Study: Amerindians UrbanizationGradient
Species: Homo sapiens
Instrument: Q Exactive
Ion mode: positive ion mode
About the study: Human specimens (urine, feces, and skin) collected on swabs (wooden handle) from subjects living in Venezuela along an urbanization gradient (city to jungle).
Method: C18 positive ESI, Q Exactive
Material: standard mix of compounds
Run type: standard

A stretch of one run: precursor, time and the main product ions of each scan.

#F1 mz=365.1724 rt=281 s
320.2948  614 / 365.1727  999

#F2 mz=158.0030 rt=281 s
69.0703  33 / 78.9972  63 / 97.0077  412 / 97.0650  35
106.9920  365 / 125.0026  999

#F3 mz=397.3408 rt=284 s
81.0701  50 / 318.2790  999 / 319.2826  93 / 334.2725  180
335.2766  48 / 336.2895  463 / 336.3275  102 / 379.3137  466
380.3185  52 / 397.3421  248

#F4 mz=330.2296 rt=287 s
95.0160  66 / 98.9843  189 / 153.0034  144 / 155.0192  171
171.0141  999 / 172.0136  61 / 221.1022  62 / 223.1186  76
239.1130  406 / 307.2112  179

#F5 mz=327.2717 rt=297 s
69.0702  35 / 77.0056  131 / 83.0857  32 / 95.0160  999
95.0855  38 / 98.9843  91 / 109.0317  32 / 113.0266  45
131.0856  34 / 327.2714  245

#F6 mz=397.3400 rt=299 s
145.0431  76 / 318.2791  999 / 319.2829  125 / 334.2736  217
335.2778  82 / 336.2899  407 / 336.3272  80 / 379.3136  579
380.3188  91 / 397.3352  303

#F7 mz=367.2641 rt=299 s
86.0966  37 / 321.2974  97 / 322.3103  999 / 323.3147  54
367.2650  695

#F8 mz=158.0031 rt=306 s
69.0703  39 / 78.9974  63 / 97.0077  341 / 97.0649  74
106.9920  359 / 125.0026  999 / 129.0701  54 / 131.0856  42

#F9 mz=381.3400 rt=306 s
87.0442  79 / 89.0596  35 / 129.0480  161 / 145.0429  230
318.2796  159 / 320.2947  999 / 321.2988  90 / 336.2883  79
363.3386  145 / 365.2966  34

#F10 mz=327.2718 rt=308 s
69.0703  35 / 77.0056  133 / 81.0702  33 / 95.0160  999
95.0856  38 / 97.1012  36 / 98.9843  35 / 113.0266  37
131.0855  35 / 327.2716  241

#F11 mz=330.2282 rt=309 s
91.0543  52 / 95.0160  53 / 153.0035  132 / 155.0192  192
171.0141  999 / 172.0140  44 / 221.1024  65 / 223.1183  98
239.1131  365 / 307.2115  206

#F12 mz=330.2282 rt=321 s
153.0036  141 / 155.0193  197 / 171.0142  999 / 172.0139  49
221.1026  62 / 223.1184  87 / 239.1132  334 / 307.2116  164
